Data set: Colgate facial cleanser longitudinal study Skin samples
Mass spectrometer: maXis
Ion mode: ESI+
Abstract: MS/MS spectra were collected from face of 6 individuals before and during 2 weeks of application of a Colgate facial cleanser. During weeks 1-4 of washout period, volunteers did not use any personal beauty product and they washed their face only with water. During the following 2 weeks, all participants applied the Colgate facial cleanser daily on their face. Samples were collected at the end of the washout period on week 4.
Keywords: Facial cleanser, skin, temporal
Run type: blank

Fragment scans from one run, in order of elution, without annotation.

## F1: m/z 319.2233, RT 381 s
109.0664:23 176.0817:57 233.1114:100 259.1317:91 317.1434:85 317.2137:51

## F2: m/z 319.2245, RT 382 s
95.0877:98 111.0429:53 171.1390:63 206.1229:42 213.0214:54 265.2469:51 274.1758:44 281.1551:90 283.1979:51 317.2149:100 317.3374:15

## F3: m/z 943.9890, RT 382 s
211.0371:16 242.2812:11 265.1598:9 279.1140:13 281.2119:16 283.1729:10 313.1825:11 375.1349:9 429.2486:16 449.1998:7 471.2554:7 507.2664:7 511.3360:12 531.3245:10 545.3520:8 556.3630:13 579.3043:13 583.3724:9 607.2784:7 735.3860:12 884.7282:8 888.5583:9 892.1802:8 924.4357:8 927.2054:10 941.4965:13 942.1968:9 943.9954:100

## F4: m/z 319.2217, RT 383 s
127.1178:89 151.0934:100 152.0967:26 172.1143:74 185.1329:65 187.0963:80 317.2130:76

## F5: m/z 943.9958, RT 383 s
179.1089:13 183.0675:9 215.1370:11 229.1495:8 230.1247:11 259.1376:17 271.1755:11 297.2395:20 309.1276:11 326.1645:10 333.1732:12 399.2503:10 407.2153:12 413.1883:12 423.2887:12 453.2386:23 461.2787:13 467.2393:9 475.2627:15 498.2490:11 574.3450:9 599.4136:10 623.2877:9 649.4302:15 825.4495:9 921.1774:10 926.5405:9 943.9952:100

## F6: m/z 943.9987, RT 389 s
153.0915:13 175.1502:8 216.1390:9 247.2079:9 290.2009:12 390.2194:13 417.2126:10 419.2174:16 431.2231:10 442.1761:8 471.3244:11 506.1292:8 508.3325:16 510.2979:14 517.2920:10 573.3099:8 581.3480:15 585.2932:14 603.3425:18 648.3163:17 748.2365:8 752.3727:9 765.4549:15 909.4343:9 940.5512:12 940.6071:8 941.5696:12 943.9947:100

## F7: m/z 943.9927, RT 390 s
177.1222:13 183.0998:10 219.0989:8 265.1940:11 275.2024:8 287.0436:7 296.0915:15 303.0891:11 324.1927:8 340.1344:9 395.2391:14 425.3156:8 431.2305:13 479.2938:12 505.2610:10 514.2794:10 547.2623:8 579.3007:11 595.3954:10 668.4279:16 747.4642:11 759.4556:8 783.3943:9 808.4382:9 829.5353:7 941.5300:11 941.6337:8 943.9954:100

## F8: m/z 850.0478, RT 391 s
187.0967:3 227.9148:3 242.2894:4 248.9209:4 265.2107:3 269.1553:3 278.9807:3 291.1963:3 304.9233:3 308.9692:3 319.9310:6 432.9305:3 471.9631:5 524.9567:3 541.9670:3 543.9501:3 554.0142:3 563.9761:9 675.9780:8 695.9795:4 697.0048:3 808.0032:100 809.0008:16 809.2801:4 809.3939:3 847.4475:4 847.4896:3 850.0433:41

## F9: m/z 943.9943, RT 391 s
195.1027:12 217.0751:13 235.1058:10 265.1044:18 289.1129:11 313.2764:10 319.1851:12 332.2272:10 341.1671:12 343.0094:14 354.1814:12 360.0323:11 399.2094:9 446.2244:13 453.3124:10 461.2875:8 474.2481:13 487.3293:10 494.9764:14 568.2743:18 571.2706:9 625.3105:16 725.4534:13 763.3580:12 763.4169:9 789.4517:9 910.6423:9 943.9888:100

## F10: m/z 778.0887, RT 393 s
157.1039:25 168.1045:19 173.0784:18 189.1149:18 192.1439:21 204.0886:21 213.1592:28 219.1349:21 222.0874:20 227.1284:29 285.1370:34 318.9253:18 355.9572:26 359.1692:23 413.0517:17 420.9810:26 521.1215:19 540.4264:19 557.3898:18 603.3647:24 629.3788:31 693.9825:100 695.0524:25 736.0557:26 739.4390:20 740.9582:21 759.4326:21 776.4800:30

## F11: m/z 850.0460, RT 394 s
245.9422:7 246.9182:6 253.9722:5 279.1574:4 319.9377:4 339.9308:6 340.9199:4 351.2122:4 359.9442:4 377.9716:4 443.2249:4 451.9557:10 452.9522:4 471.9814:5 539.3848:4 543.9500:6 543.9869:4 635.9648:5 670.3621:5 675.9639:8 676.9886:5 747.4042:4 788.0191:4 807.9987:100 809.0091:24 847.4597:4 847.5560:5 850.0509:37

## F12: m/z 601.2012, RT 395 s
150.0582:13 156.0143:12 163.0783:16 163.1143:10 163.1471:13 199.1071:14 211.0577:12 233.0689:31 243.0960:11 251.1296:10 257.1743:17 329.1765:13 347.2612:15 361.2390:19 381.0963:19 383.2794:15 385.2185:11 395.2552:11 409.1363:10 431.3135:11 441.2115:11 480.1529:10 489.2823:12 511.4358:14 583.3560:10 598.4656:13 598.5076:9 601.2063:100

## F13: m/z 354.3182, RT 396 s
115.9582:37 127.0734:26 140.9965:33 159.1127:27 179.1595:11 197.1712:15 197.1965:7 223.0877:22 227.1248:33 235.0448:23 239.1713:6 243.2078:40 251.1330:37 253.2941:19 277.1076:23 293.1808:33 310.0851:18 331.2213:26 331.3026:49 332.3069:50 335.3009:17 349.2287:18 354.3192:100

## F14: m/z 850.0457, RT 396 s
121.0639:4 228.9052:5 245.9322:7 265.0405:4 265.1389:4 268.9229:5 276.9755:4 277.1452:5 299.9292:4 309.9652:4 319.9339:12 327.9851:4 337.9382:7 359.9469:6 391.2680:5 391.9225:6 417.2250:5 543.9741:5 563.9816:9 628.9891:4 655.9762:4 675.9890:8 681.3840:5 695.9731:4 808.0023:100 808.9484:5 809.0026:8 850.0493:31

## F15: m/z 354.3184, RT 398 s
89.0441:36 136.0808:30 150.0891:25 251.2618:38 253.2602:18 294.1339:19 295.1479:35 310.0455:31 319.3011:32 331.3065:100 332.3445:7 349.3159:40 354.3139:73

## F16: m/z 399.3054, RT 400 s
102.0653:4 109.1055:6 185.1112:4 239.2483:4 243.2347:4 255.1199:2 272.2011:2 312.1545:3 329.1966:1 339.2101:2 343.2157:2 354.9350:4 396.9112:1 397.2587:3 397.3039:3 399.3028:100

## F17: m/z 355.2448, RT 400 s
93.0682:7 154.0758:4 157.1291:5 216.1884:7 267.2505:6 295.2882:6 303.2716:10 309.1550:5 313.2912:4 314.2937:3 316.1401:5 331.2939:17 336.3084:4 337.2463:2 345.3257:5 353.2176:6 353.3052:5 355.2462:100

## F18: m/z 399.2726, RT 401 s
165.0939:3 240.0958:3 245.1962:4 264.0178:3 283.1470:1 340.1542:2 341.2734:4 362.3029:2 399.2710:100

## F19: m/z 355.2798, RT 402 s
147.0846:7 171.1186:11 182.0898:14 243.2159:4 293.2115:9 331.3025:19 332.3105:11 337.2838:14 353.2003:4 355.2776:100

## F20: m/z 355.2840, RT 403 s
101.0423:5 131.0885:6 169.0085:8 196.0632:8 209.0743:6 225.0704:5 225.2563:4 229.1529:9 242.2903:5 290.7756:7 293.0771:4 293.1829:7 313.2893:11 315.0279:5 331.3169:7 332.2178:5 332.3046:5 353.2554:1 353.2910:5 355.2796:100

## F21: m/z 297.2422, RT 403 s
135.1207:25 237.1096:3 239.2367:16 248.1289:3 257.2442:12 258.2468:11 279.2316:16 295.2261:13 297.2389:100

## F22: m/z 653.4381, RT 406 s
121.0983:10 127.1077:16 171.1050:12 174.0195:12 184.0760:26 185.0868:13 203.1057:14 227.1359:14 237.1558:11 273.1800:13 281.2386:14 291.1621:11 295.2123:12 337.1026:10 341.1616:16 351.2445:12 363.1974:10 367.2105:11 368.2581:12 474.2167:11 541.3459:14 609.3097:14 609.4202:10 636.5073:17 650.4351:13 651.3840:35 651.4826:11 653.4416:100

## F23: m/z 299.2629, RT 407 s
139.1491:65 173.1179:71 237.2244:60 239.0933:19 239.2481:82 240.2458:100 257.2468:70 259.2599:54 280.1615:33 281.2420:70 282.2720:39 297.1191:38 297.2306:58

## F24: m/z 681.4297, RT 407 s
180.1091:5 231.1369:4 258.1374:4 259.0930:4 273.1504:6 274.0852:4 288.2452:4 295.0919:3 318.1796:6 352.2110:5 365.1598:5 374.2758:4 383.0825:4 383.1539:4 401.2135:5 409.2960:5 410.2666:4 445.2511:5 491.3252:4 493.3297:4 539.3151:5 597.9432:5 647.3892:3 660.4650:3 663.4129:4 679.3510:3 679.4379:10 681.4338:100

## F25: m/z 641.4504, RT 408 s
123.1213:25 143.1104:31 170.1077:30 185.0982:27 217.1635:26 241.1650:29 242.1620:23 243.1762:38 253.1648:24 267.1689:32 271.1667:26 277.1661:26 287.2034:24 306.1860:26 329.1746:24 329.1955:26 337.1022:23 407.3251:22 408.3380:37 435.3499:22 451.3202:22 453.3386:45 605.3459:25 623.3936:25 623.4348:47 624.4289:36 639.3634:33 641.4443:100

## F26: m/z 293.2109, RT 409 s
101.0619:24 115.1082:3 151.1129:29 159.1179:6 176.8357:17 210.1245:22 233.1099:18 235.0877:10 237.1522:13 275.0312:17 275.2013:40 293.2078:100

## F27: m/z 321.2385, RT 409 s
133.0839:20 139.1512:15 261.1049:10 275.0880:10 285.1980:8 319.2259:11 321.2426:100

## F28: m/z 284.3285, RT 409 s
98.0660:10 181.1601:13 195.1703:9 207.2057:10 243.2339:17 243.2862:8 244.2333:10 247.1379:8 257.2472:8 265.2405:7 284.3295:100

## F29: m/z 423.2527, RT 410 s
180.9910:100 199.0061:13 199.1475:6 237.0466:24 239.1410:3 243.2019:9 255.0587:9 256.0674:9 293.1203:8 311.1225:18 312.1179:6 340.1698:3 349.1763:27 361.2282:6 367.1925:18 419.3589:3 421.2533:9 421.2886:11

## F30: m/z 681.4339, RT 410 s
153.0900:3 195.1059:5 195.1438:5 209.1207:4 223.1063:3 223.1364:3 239.1625:4 243.1199:3 295.1113:3 299.2011:3 310.2203:3 386.2624:3 407.3247:4 408.2939:4 408.3346:3 419.2285:4 422.3460:3 427.3390:3 448.3135:4 451.3026:3 493.3294:10 494.3230:3 495.3438:3 639.3635:4 663.4152:7 679.3946:3 679.4402:9 681.4369:100

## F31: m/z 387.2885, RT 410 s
129.0536:13 172.0303:13 197.1168:12 250.9975:5 253.2205:10 291.1920:6 324.3187:8 368.2420:13 369.2759:14 376.1033:6 385.1815:8 385.2544:5 385.3062:19 385.3748:10 387.2834:100

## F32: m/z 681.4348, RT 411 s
163.1096:4 165.0529:4 175.1423:4 184.0778:6 229.0958:5 233.1921:5 251.1830:4 275.0938:4 275.2024:4 283.0384:5 283.2065:4 304.2234:5 311.2560:4 313.1771:4 351.1843:6 377.1801:4 384.2092:5 401.2337:4 410.2125:5 482.2941:4 503.3277:5 633.4310:5 641.9774:6 663.4153:5 679.3643:4 679.4244:6 679.4930:6 681.4316:100

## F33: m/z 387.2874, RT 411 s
141.0890:14 189.1342:11 209.0459:14 263.2378:9 280.2361:15 301.1772:12 315.0659:7 341.1831:6 363.8887:14 371.3348:8 385.1287:10 385.1642:8 385.2294:11 385.2615:12 385.3007:11 387.2904:100

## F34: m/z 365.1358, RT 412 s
87.0443:18 206.8176:20 254.0988:16 303.1830:23 321.1945:8 326.0233:13 345.2397:17 346.2857:6 347.2800:12 363.2605:33 365.1313:100

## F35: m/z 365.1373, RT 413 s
101.0908:44 158.9611:78 317.1926:47 324.3122:36 331.1775:75 347.2215:96 349.1306:100 359.1288:91 363.1815:71 363.2454:24 363.2859:73

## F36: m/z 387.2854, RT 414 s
109.0680:26 123.0750:20 135.1122:5 137.1329:17 177.1253:29 187.1525:26 273.0638:16 311.1450:16 324.3211:22 351.2953:13 369.2685:26 369.3056:27 387.2877:100

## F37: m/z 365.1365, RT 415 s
142.0763:76 161.0449:62 225.0701:77 231.1450:72 283.1245:72 295.2074:87 306.2501:100 319.1395:90 363.2936:96

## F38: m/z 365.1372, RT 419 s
159.1210:21 183.1395:17 262.0396:10 297.0365:7 303.1878:11 303.2967:17 347.3130:11 363.1764:14 363.2316:13 363.2518:16 365.1379:100

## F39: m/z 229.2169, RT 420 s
101.0619:6 103.0748:9 107.0799:4 121.0829:6 125.1002:11 136.1216:8 159.1356:5 167.1764:4 191.1619:4 229.2181:100

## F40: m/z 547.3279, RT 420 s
171.1124:12 189.1189:14 263.0471:53 273.2082:15 308.2236:10 319.1095:66 319.2040:10 320.1155:22 335.2208:8 337.1128:9 346.2044:15 361.2678:11 363.2309:8 375.1729:77 376.1773:26 377.1768:9 431.2316:38 467.3287:8 486.2914:10 487.2986:100 488.2950:32 509.2807:18 513.3520:11 538.5226:12 544.3400:10 545.2438:10 545.3415:11 545.3846:17

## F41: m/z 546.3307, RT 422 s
135.0770:6 151.1501:7 155.1038:6 165.0435:5 173.0954:9 213.1745:9 255.1225:6 263.0491:26 267.2278:5 277.1779:6 299.2448:8 319.1075:22 320.1095:16 349.1914:6 357.2239:6 375.1664:100 376.1780:18 416.1922:5 426.3012:5 431.2322:25 432.2292:11 437.2442:6 455.3616:5 467.3551:6 487.2975:62 488.3053:25 543.3260:7 543.3986:5

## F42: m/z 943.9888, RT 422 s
159.0871:14 265.1101:14 281.1361:13 309.1675:11 333.2079:14 389.2633:13 409.3201:19 429.1560:11 444.2045:10 481.4091:11 496.3036:24 500.2535:10 507.3014:17 529.3636:11 531.3618:10 551.3207:9 559.3988:9 560.2781:8 565.3696:12 601.2453:13 712.5016:11 773.5333:9 799.5004:9 885.4623:8 940.5670:12 941.5905:18 941.6777:8 943.9968:100

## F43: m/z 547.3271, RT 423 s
124.1226:9 191.1769:9 229.1454:17 233.1610:10 243.0753:13 263.0498:27 264.0547:10 265.0585:10 281.3095:9 293.0444:12 319.1072:50 320.1014:10 320.1512:9 337.1260:14 375.1721:100 376.1804:16 431.2413:19 451.3200:11 487.2939:92 488.3005:22 509.2787:25 509.3471:10 511.3408:8 522.4033:10 544.3707:10 545.3279:24 545.3676:14 547.3328:20

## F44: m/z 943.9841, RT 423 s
183.0829:16 259.1703:15 261.0976:14 303.2055:10 321.9672:12 365.0313:14 375.2058:13 381.2826:11 398.2835:10 413.2629:9 421.0807:20 428.7421:11 438.2629:14 446.2145:9 514.2296:10 531.2582:11 571.2452:9 575.2785:11 588.3602:10 595.4145:10 618.3660:12 699.4359:10 700.4786:13 767.5106:11 823.5520:11 941.4924:16 941.6383:12 943.9947:100

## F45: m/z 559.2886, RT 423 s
104.0659:22 159.0751:17 210.1171:24 233.1564:18 237.1151:20 241.0706:14 266.1800:22 273.1513:23 285.1268:16 320.2285:12 335.1831:12 349.1389:16 351.2268:26 385.3068:18 391.3468:12 401.2755:17 427.2272:21 439.3377:12 455.3462:19 479.3484:14 479.4043:14 480.4011:24 485.3691:11 501.2246:17 512.3320:16 521.3905:17 557.3498:26 559.2914:100

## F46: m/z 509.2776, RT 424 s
161.1361:23 173.1213:17 175.0300:12 189.0913:12 193.1209:18 196.1405:10 207.1727:2 210.1180:9 335.2029:11 350.2794:9 359.1767:10 385.3444:9 389.3178:14 421.2479:9 462.2926:8 489.3553:7 492.3780:10 493.0985:12 505.9584:7 506.7130:3 507.3499:17 507.6559:3 509.2796:100

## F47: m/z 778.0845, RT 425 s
111.0765:18 139.0761:19 159.0732:18 184.0749:18 216.1253:22 220.1096:24 233.0270:26 265.1632:23 276.9647:25 310.2244:20 379.2579:24 407.2789:18 506.2422:19 522.9628:20 545.7574:24 562.9722:17 678.3722:18 678.4966:17 693.9872:100 695.0082:17 696.0285:24 709.5082:18 736.0338:22 739.4109:23 759.5233:17 761.4302:24 774.5161:21 775.4403:20

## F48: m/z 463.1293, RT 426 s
135.1149:16 153.0538:17 160.1092:19 167.0477:17 191.1117:24 223.0633:79 224.0643:13 225.0417:30 226.0504:24 233.1533:17 248.9803:16 273.9843:19 281.0537:32 284.9977:17 289.2535:21 297.0902:13 298.0731:16 299.0058:18 299.0632:100 300.0668:17 302.1588:17 331.1834:16 371.1071:16 372.1085:16 386.3022:13 415.3494:13 461.2711:40 461.3670:22

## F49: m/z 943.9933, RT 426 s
264.1303:23 401.1618:12 401.2238:22 405.2928:16 408.2576:18 418.2323:17 438.8461:18 452.0963:23 473.2949:16 509.2471:17 523.2952:17 582.3333:20 586.6962:19 587.3760:12 619.4133:12 664.4710:13 682.4540:12 693.4619:12 728.4755:16 827.5134:17 829.5475:17 864.5340:18 865.1086:13 865.5001:12 925.5461:16 941.4982:18 941.5731:12 943.9915:100

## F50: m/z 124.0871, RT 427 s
123.0764:8 123.9651:49 124.0849:100 124.1768:5

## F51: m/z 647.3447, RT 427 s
96.0898:8 185.0742:4 197.1925:9 231.1444:5 243.9317:4 245.1432:7 248.1233:6 267.1999:7 278.2190:6 286.2893:7 294.1432:4 327.1584:5 337.0951:4 362.2405:7 376.2088:4 392.3043:6 396.2260:6 399.3108:4 407.2807:4 409.2850:4 419.3445:5 527.3932:8 591.4562:4 629.4597:7 645.3784:7 645.4246:5 645.4841:6 647.3439:100
